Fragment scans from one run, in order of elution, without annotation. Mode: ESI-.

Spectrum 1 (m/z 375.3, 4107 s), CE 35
```
328.7   100
330.1   48
330.9   44
356.3   41
316.9   24
331.7   19
316.1   16
332.9   15
315.1   13
268.9   13
```

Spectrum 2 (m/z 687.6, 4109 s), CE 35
```
641.5   100
642.5   25
```

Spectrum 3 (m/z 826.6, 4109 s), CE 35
```
766.3   100
764.3   41
767.3   35
765.5   24
779.3   3
780.2   3
```

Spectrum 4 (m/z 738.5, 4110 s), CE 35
```
279.2   100
280.3   19
476.2   15
277.2   14
474.2   4
477.2   3
719.3   3
671.2   3
718.4   2
458.2   2
```

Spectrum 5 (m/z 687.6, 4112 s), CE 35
```
641.5   100
642.6   27
```

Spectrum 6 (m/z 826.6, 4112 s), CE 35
```
766.3   100
764.3   30
767.4   26
765.3   11
779.5   3
279.2   3
```

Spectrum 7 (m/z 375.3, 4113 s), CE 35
```
330.7   100
357.2   58
288.9   54
329.7   40
308.0   37
375.3   37
238.9   33
247.3   32
359.2   28
355.8   28
```

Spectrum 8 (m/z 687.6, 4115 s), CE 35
```
641.5   100
642.5   29
```

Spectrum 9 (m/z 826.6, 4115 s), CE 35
```
766.3   100
764.3   35
767.4   24
765.3   18
779.4   2
```

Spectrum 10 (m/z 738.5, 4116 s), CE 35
```
279.2   100
280.2   17
476.3   12
277.2   11
474.2   3
281.3   3
719.1   2
458.5   2
```

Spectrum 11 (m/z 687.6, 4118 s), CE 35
```
641.5   100
642.5   27
```

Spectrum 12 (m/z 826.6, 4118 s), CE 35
```
766.4   100
764.3   30
767.3   29
765.6   23
779.5   3
279.2   2
```

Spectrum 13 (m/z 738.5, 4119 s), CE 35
```
279.2   100
277.2   16
476.2   13
280.2   13
278.2   5
474.1   3
458.2   3
477.3   3
```

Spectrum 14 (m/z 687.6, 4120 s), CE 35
```
641.5   100
642.5   23
```

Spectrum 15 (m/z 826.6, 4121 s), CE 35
```
766.3   100
764.3   35
767.2   33
765.4   24
779.4   4
780.3   3
```

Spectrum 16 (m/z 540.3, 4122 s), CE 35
```
480.2   100
481.2   21
523.0   4
```

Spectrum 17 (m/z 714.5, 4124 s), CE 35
```
279.2   100
255.1   41
277.1   37
452.2   23
280.2   17
278.3   9
256.2   6
453.3   4
480.3   4
459.2   3
```

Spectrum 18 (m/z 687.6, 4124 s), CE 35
```
641.5   100
642.5   30
```

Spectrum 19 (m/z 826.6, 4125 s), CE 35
```
766.4   100
764.4   38
767.3   29
765.5   25
780.2   4
779.1   3
```

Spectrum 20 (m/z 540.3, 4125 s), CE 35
```
480.2   100
481.2   17
```

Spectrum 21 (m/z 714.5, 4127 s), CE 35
```
279.2   100
255.3   44
277.2   36
452.2   26
280.2   16
256.2   9
278.2   7
453.2   4
459.2   4
480.2   3
```

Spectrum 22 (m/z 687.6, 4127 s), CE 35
```
641.5   100
642.5   27
```

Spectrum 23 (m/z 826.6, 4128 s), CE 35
```
766.4   100
765.6   32
764.3   32
767.3   31
779.7   4
780.5   3
778.0   2
279.2   2
```

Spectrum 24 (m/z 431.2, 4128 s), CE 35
```
144.9   100
146.0   12
285.2   5
```

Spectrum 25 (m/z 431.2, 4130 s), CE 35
```
144.9   100
145.9   8
285.1   3
163.0   3
```

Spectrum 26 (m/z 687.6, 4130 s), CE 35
```
641.5   100
642.6   28
```

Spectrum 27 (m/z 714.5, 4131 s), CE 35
```
279.2   100
255.3   37
277.2   35
452.2   22
280.2   12
278.1   8
453.1   7
256.3   5
218.9   5
480.2   4
```

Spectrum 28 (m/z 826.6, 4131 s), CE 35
```
766.3   100
764.2   39
767.4   29
765.5   28
780.3   3
778.6   2
```

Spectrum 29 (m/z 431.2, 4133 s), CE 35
```
144.9   100
146.0   7
285.3   5
162.9   2
```

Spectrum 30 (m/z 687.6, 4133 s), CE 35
```
641.6   100
642.5   32
```

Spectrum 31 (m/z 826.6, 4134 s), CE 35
```
766.4   100
764.4   34
767.4   29
765.6   23
780.2   4
```

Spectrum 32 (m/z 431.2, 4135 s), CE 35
```
144.9   100
146.0   9
285.3   5
163.0   4
```

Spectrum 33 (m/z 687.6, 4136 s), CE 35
```
641.5   100
642.6   19
```

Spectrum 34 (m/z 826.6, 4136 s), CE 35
```
766.3   100
764.3   36
767.3   27
765.4   26
780.3   4
779.3   3
778.2   2
```

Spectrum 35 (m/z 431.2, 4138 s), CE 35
```
144.9   100
146.0   9
285.2   4
163.0   4
```

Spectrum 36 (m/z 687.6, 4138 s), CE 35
```
641.5   100
642.6   25
```

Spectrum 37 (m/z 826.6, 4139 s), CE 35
```
766.3   100
764.2   33
767.4   26
765.3   18
780.4   3
779.5   2
```

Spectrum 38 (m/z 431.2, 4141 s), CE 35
```
144.9   100
146.0   8
285.2   4
163.0   4
```

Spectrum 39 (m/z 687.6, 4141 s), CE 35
```
641.5   100
642.5   31
```

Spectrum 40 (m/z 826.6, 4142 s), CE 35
```
766.3   100
764.2   36
767.4   27
765.4   21
779.7   3
778.0   2
780.4   2
```

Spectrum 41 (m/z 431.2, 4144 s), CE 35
```
144.9   100
145.9   9
285.2   6
163.0   5
```

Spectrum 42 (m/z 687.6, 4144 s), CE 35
```
641.5   100
642.7   24
```

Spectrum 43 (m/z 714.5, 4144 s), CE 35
```
279.2   100
277.2   40
255.3   39
452.2   22
280.2   18
278.3   10
453.2   5
480.1   4
434.2   3
281.2   3
```

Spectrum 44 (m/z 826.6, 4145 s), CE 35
```
766.3   100
764.3   32
767.3   20
765.3   17
779.6   4
```

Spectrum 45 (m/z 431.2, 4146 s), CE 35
```
144.9   100
145.9   8
285.2   6
163.0   3
```

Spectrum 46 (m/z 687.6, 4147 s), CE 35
```
641.5   100
642.6   30
```

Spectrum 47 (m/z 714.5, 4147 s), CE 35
```
279.2   100
255.2   41
277.2   33
452.2   22
280.2   12
256.3   7
278.1   5
453.3   4
459.4   4
476.0   3
```

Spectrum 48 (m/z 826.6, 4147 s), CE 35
```
766.3   100
764.3   33
767.4   28
765.5   25
779.3   4
780.3   3
778.0   2
```

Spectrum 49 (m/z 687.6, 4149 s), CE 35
```
641.5   100
642.6   29
```

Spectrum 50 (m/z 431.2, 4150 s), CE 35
```
145.0   100
146.0   10
163.0   5
285.3   5
413.2   2
```

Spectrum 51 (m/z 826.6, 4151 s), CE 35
```
766.3   100
764.3   29
767.4   21
765.3   15
779.4   5
780.4   3
```

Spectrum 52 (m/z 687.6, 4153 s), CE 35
```
641.5   100
642.6   27
```

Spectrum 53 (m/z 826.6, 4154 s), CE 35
```
766.3   100
764.3   32
767.4   25
765.3   15
780.3   3
779.0   3
779.6   3
279.2   2
```

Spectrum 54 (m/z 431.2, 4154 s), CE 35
```
144.9   100
145.9   7
285.2   7
163.0   3
413.5   2
```

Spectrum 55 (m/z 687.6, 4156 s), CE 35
```
641.5   100
642.6   25
```

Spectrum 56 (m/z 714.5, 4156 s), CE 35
```
279.2   100
277.2   35
255.2   35
452.2   22
280.3   15
278.2   8
453.3   7
256.3   6
550.3   4
670.9   4
```

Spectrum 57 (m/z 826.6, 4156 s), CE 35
```
766.3   100
764.4   35
767.3   29
765.4   25
780.2   4
779.4   4
```

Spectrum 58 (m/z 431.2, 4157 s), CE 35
```
145.0   100
146.0   7
285.2   7
163.0   4
```

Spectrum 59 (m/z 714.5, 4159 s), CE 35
```
279.2   100
255.2   39
277.1   30
452.3   30
280.2   15
256.3   7
453.2   6
532.3   5
533.4   5
668.5   3
```

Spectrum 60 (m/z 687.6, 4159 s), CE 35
```
641.4   100
642.5   26
```

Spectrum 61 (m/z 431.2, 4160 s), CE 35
```
145.0   100
146.1   10
285.2   7
163.0   5
```

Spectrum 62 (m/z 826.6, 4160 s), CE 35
```
766.3   100
764.3   34
767.3   32
765.4   24
780.4   5
779.0   2
```

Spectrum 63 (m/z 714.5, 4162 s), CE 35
```
279.2   100
255.2   38
277.3   33
452.2   24
280.2   17
278.3   7
256.2   5
480.2   5
532.4   5
533.3   5
```

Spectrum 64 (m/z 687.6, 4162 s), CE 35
```
641.5   100
642.5   29
```

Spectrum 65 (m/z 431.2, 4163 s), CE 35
```
144.9   100
285.0   8
146.0   8
163.0   4
```

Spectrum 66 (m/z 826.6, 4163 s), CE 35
```
766.3   100
764.2   42
765.6   35
767.3   28
779.3   6
780.2   5
```

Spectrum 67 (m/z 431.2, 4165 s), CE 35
```
145.0   100
146.0   8
285.3   4
163.0   3
413.3   2
```

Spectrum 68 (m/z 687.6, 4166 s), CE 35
```
641.5   100
642.6   28
```

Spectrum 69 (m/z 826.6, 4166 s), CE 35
```
766.4   100
764.3   43
767.3   32
765.5   27
780.1   6
279.3   2
778.6   2
779.5   2
```

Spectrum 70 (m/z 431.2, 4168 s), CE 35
```
144.9   100
145.9   9
285.3   7
163.1   3
```

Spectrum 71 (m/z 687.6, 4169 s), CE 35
```
641.5   100
642.6   24
```

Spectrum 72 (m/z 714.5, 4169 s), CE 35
```
279.2   100
255.2   48
277.2   43
452.2   23
280.2   14
278.3   10
532.5   8
256.3   5
533.4   5
459.1   4
```

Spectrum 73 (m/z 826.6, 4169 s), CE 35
```
766.3   100
764.3   35
767.4   23
765.3   19
780.2   6
779.4   3
```

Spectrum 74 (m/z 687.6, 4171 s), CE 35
```
641.5   100
642.5   28
```

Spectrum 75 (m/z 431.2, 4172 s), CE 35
```
144.9   100
145.9   8
285.2   5
163.0   4
347.9   2
```

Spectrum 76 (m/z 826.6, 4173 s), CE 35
```
766.3   100
764.3   32
767.4   26
765.5   23
780.1   7
779.3   3
```

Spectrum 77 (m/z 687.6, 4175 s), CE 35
```
641.5   100
642.5   30
```

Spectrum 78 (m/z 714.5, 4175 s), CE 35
```
279.2   100
255.2   41
277.2   39
452.1   20
280.3   13
532.5   10
278.1   7
256.1   6
533.4   5
459.3   5
```

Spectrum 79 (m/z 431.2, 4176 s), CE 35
```
144.9   100
146.0   7
285.1   6
163.0   3
347.9   2
```

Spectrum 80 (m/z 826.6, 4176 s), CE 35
```
766.4   100
764.3   38
767.4   30
765.5   19
780.2   8
779.3   4
```

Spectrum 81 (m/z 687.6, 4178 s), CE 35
```
641.5   100
642.6   28
```

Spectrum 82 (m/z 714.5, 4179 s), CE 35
```
279.2   100
255.2   44
277.2   33
452.3   19
280.4   16
532.3   11
533.3   8
453.3   6
256.2   6
550.4   5
```

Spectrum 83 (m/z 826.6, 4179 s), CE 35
```
766.4   100
764.4   37
767.3   27
765.4   22
779.7   9
780.4   3
```

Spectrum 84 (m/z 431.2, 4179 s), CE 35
```
144.9   100
347.8   7
146.0   7
163.0   5
385.8   4
286.3   3
285.3   3
384.8   3
```

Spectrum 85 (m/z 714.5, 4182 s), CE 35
```
279.3   100
255.2   39
452.2   29
277.2   27
280.3   15
532.3   13
533.3   9
278.2   8
256.2   7
550.5   5
```

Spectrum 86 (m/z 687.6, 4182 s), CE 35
```
641.5   100
642.5   27
```

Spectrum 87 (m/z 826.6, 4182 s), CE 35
```
766.4   100
764.3   40
765.6   32
767.3   32
780.3   11
779.6   9
```

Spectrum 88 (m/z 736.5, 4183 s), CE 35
```
279.1   100
277.2   69
474.2   23
278.5   20
280.1   18
668.2   17
476.2   10
475.1   8
598.6   7
688.9   7
```

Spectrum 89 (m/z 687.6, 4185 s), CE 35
```
641.6   100
642.6   28
```

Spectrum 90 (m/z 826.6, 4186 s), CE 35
```
766.3   100
764.2   49
767.3   38
765.5   30
780.2   20
279.3   2
```

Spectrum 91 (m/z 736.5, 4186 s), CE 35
```
279.2   100
277.1   52
278.4   19
280.3   16
474.1   15
668.2   13
476.1   11
666.7   6
669.0   5
598.6   5
```

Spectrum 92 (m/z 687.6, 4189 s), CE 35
```
641.5   100
642.5   22
```

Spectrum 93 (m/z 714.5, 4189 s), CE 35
```
279.2   100
255.3   36
277.2   33
452.2   18
532.4   14
278.5   12
280.3   11
533.4   8
550.6   7
256.2   7
```

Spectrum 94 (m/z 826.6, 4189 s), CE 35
```
766.4   100
764.3   38
765.6   31
767.4   27
780.1   15
778.1   3
279.1   2
```

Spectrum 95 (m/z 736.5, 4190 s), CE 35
```
279.2   100
277.2   61
474.3   22
280.3   20
476.3   11
668.2   10
278.3   9
598.5   8
457.6   6
690.4   5
```

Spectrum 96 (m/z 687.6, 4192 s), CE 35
```
641.5   100
642.5   32
```

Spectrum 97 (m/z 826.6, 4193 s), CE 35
```
766.4   100
764.3   42
767.3   37
765.6   35
780.0   18
779.2   4
279.2   3
```

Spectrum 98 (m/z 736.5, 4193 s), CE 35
```
279.2   100
277.1   45
474.3   19
280.2   17
476.2   13
668.1   10
278.1   8
689.7   8
668.9   4
456.2   4
```

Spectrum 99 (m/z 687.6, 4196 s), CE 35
```
641.5   100
642.5   28
```

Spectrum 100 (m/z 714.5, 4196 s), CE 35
```
279.2   100
255.1   39
277.2   36
452.3   22
532.4   20
280.3   17
533.4   14
550.4   11
278.2   9
551.4   6
```

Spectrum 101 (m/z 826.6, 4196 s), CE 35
```
766.3   100
764.2   36
767.3   31
765.3   20
780.1   16
779.4   5
279.1   2
```

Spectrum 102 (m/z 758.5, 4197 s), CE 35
```
712.4   100
427.2   10
428.3   4
713.4   3
426.2   3
```

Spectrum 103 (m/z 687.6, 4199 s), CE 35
```
641.5   100
642.5   26
```

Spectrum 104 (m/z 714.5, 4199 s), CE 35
```
279.2   100
255.2   33
277.3   30
452.2   25
532.4   19
280.2   15
533.4   14
550.4   10
551.4   7
278.2   6
```

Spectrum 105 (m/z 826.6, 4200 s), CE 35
```
766.3   100
764.3   35
767.3   29
765.5   25
780.2   15
779.5   8
```

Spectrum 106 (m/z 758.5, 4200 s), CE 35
```
712.3   100
427.3   14
711.2   4
428.2   4
713.3   3
426.4   2
669.4   2
```

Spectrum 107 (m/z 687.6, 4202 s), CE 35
```
641.5   100
642.5   28
```

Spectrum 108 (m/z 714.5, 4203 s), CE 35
```
279.2   100
255.3   40
277.1   34
532.3   31
452.2   23
533.3   18
280.3   16
550.5   13
278.4   12
534.3   7
```

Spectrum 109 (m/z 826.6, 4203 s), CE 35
```
766.3   100
764.3   39
765.6   38
767.3   32
780.2   19
779.5   6
```

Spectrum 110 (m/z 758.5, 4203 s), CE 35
```
712.3   100
427.3   8
426.4   6
428.3   3
713.1   2
```

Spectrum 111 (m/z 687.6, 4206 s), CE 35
```
641.5   100
642.6   27
```

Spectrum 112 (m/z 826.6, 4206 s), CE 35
```
766.4   100
764.3   39
767.4   28
765.6   26
780.2   21
779.5   8
```

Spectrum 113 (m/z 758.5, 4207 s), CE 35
```
712.3   100
427.3   12
711.7   9
428.3   3
713.4   2
```

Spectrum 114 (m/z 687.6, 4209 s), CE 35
```
641.5   100
642.6   26
```

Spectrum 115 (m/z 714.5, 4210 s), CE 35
```
279.2   100
255.2   51
277.2   39
532.4   37
452.1   32
550.3   24
533.4   22
280.3   22
551.3   12
278.3   8
```

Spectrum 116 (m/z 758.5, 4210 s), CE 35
```
712.3   100
427.4   8
428.3   4
426.3   2
669.2   2
713.4   2
```

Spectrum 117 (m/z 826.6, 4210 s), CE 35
```
766.4   100
764.4   42
765.6   31
767.3   29
780.3   25
779.7   6
279.3   2
779.0   2
```

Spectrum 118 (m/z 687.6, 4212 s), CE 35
```
641.5   100
642.6   26
```
